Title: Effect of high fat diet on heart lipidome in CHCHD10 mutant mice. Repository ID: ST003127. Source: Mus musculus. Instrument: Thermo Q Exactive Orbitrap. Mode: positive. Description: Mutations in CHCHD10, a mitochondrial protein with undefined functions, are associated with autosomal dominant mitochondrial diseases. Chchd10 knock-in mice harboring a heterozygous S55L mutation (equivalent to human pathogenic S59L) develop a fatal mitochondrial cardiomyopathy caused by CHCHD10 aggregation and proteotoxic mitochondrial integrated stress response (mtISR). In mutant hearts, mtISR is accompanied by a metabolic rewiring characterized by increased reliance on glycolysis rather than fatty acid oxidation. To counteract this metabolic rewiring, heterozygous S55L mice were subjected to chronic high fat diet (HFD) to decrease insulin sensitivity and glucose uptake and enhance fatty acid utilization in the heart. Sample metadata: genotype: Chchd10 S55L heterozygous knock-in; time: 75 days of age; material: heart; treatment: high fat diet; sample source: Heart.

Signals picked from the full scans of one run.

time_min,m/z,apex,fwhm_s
15.82,794.509,8.8e5,12
15.84,797.529,3.9e6,9
15.84,792.575,3.8e6,12
15.84,819.510,6.2e5,9
15.84,714.542,4.6e5,9
15.84,800.577,3.6e5,7
15.86,339.289,5.8e6,13
15.86,775.546,2.9e6,12
15.86,776.555,2.5e6,12
15.86,776.523,1.6e6,16
15.86,939.542,9.0e5,7
15.86,815.489,3.1e5,7
15.86,890.636,2.9e5,5
15.86,828.494,2.8e5,3
15.88,870.538,2.8e6,9
15.88,812.515,1.1e6,10
15.88,832.501,9.6e5,7
15.88,832.518,8.5e5,7
15.88,786.602,4.6e5,5
15.88,745.584,4.3e5,9
15.88,926.571,4.2e5,3
15.88,837.546,3.6e5,6
15.88,760.487,3.4e5,6
15.89,766.572,1.6e6,12
15.89,690.541,3.1e5,10
15.91,735.579,3.5e5,9
15.93,738.505,2.8e6,12
15.93,913.525,2.5e6,6
15.93,769.554,8.6e5,9
15.93,754.617,4.9e5,9
15.93,463.147,4.7e5,10
15.95,829.055,2.3e6,15
15.95,896.532,1.5e6,7
15.95,890.524,9.4e5,6
15.95,961.675,8.5e5,5
15.99,601.519,2.5e6,13
15.99,445.120,1.9e6,12
16.01,462.146,1.6e6,14
16.01,825.538,1.2e6,12
16.03,817.561,1.8e6,9
16.05,422.761,1.1e6,9
16.05,589.520,4.2e5,10
16.07,864.619,1.2e6,25
16.07,904.591,1.1e6,20
16.09,806.692,3.8e6,15
16.09,790.574,3.5e6,18
16.09,772.577,2.2e6,12
16.09,569.541,2.1e6,12
16.09,814.536,1.5e6,13
16.09,818.056,1.4e6,14
16.09,627.535,1.2e6,21
16.13,896.562,1.2e6,6
16.13,628.536,8.1e5,16
16.16,856.573,1.8e6,17
16.18,764.557,5.6e6,12
16.18,816.589,8.4e5,13
16.18,789.528,6.5e5,9
16.18,905.590,5.8e5,10
16.18,575.503,5.1e5,16
16.20,911.562,5.8e6,10
16.20,599.502,1.2e6,13
16.20,480.549,6.0e5,13
16.20,731.543,4.1e5,8
16.20,798.529,3.4e5,8
16.22,870.538,2.8e6,13
16.22,802.594,1.6e6,9
16.22,922.581,1.1e6,12
16.22,697.500,4.4e5,8
16.22,1004.562,3.7e5,7
16.22,341.305,3.7e5,5
16.24,933.545,4.2e6,10
16.24,778.478,1.6e6,9
16.24,716.559,1.2e6,12
16.24,784.486,1.1e6,9
16.24,888.567,6.1e5,12
16.24,850.607,4.7e5,9
16.24,821.589,3.2e5,9
16.24,625.517,3.0e5,9
16.26,913.526,1.6e6,17
16.26,884.611,1.3e6,13
16.26,372.319,1.2e6,547
16.26,776.582,7.0e5,12
16.26,949.513,6.7e5,9
16.26,939.540,6.4e5,9
16.28,794.509,5.2e6,10
16.28,871.541,1.3e6,13
16.28,810.478,1.0e6,7
16.28,696.494,9.8e5,10
16.28,715.508,8.5e5,15
16.28,391.284,6.5e5,41
16.28,909.546,4.9e5,9
16.28,820.523,4.8e5,8
16.28,865.626,4.6e5,13
16.28,882.595,3.9e5,7
16.28,553.389,3.4e5,8
16.30,778.574,2.4e6,13
16.30,841.557,1.1e6,17
16.30,805.553,8.0e5,16
16.30,778.537,6.0e5,10
16.30,902.572,3.9e5,5
